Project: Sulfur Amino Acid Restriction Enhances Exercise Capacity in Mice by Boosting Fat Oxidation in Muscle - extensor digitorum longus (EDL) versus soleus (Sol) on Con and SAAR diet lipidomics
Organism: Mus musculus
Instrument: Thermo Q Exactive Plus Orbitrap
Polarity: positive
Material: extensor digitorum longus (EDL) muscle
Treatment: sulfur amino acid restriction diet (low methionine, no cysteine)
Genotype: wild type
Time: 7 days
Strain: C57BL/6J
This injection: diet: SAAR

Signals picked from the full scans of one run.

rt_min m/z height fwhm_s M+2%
5.61 259.219 3.0e4 27 -
5.61 407.009 2.5e4 9 -
5.63 807.574 2.5e4 23 -
5.68 383.168 2.7e4 20 -
5.71 459.221 4.4e4 27 -
5.71 533.258 2.9e4 11 -
5.73 450.234 2.2e4 12 -
5.78 475.326 2.0e4 11 -
5.81 270.149 3.0e4 8 -
5.81 494.261 2.4e4 11 -
5.83 792.555 5.8e4 42 -
5.88 314.233 3.7e4 6 -
5.88 452.322 2.3e4 15 -
5.91 470.225 2.9e4 18 -
5.91 491.342 2.2e4 8 -
5.93 510.292 2.7e5 27 -
5.93 584.329 1.3e5 48 -
5.93 261.110 1.3e5 15 -
5.93 552.215 2.5e4 24 -
5.96 482.297 2.8e4 12 -
5.96 520.333 2.6e4 29 -
5.96 309.227 2.2e4 11 -
5.98 510.328 8.0e4 32 -
5.98 454.265 3.1e4 21 -
6.01 441.210 6.3e4 60 -
6.01 596.329 5.8e4 54 -
6.04 518.333 2.4e5 69 -
6.04 577.379 2.8e4 18 -
6.06 464.286 1.8e5 53 -
6.06 400.181 4.4e4 30 -
6.06 538.287 2.8e4 26 -
6.09 670.366 3.2e4 30 -
6.09 447.315 2.7e4 29 -
6.11 626.375 1.1e5 21 -
6.11 553.895 3.4e4 23 -
6.11 374.290 2.6e4 18 -
6.14 567.313 1.4e5 23 -
6.14 556.297 6.6e4 18 -
6.14 641.349 5.8e4 14 -
6.14 702.391 4.0e4 10 -
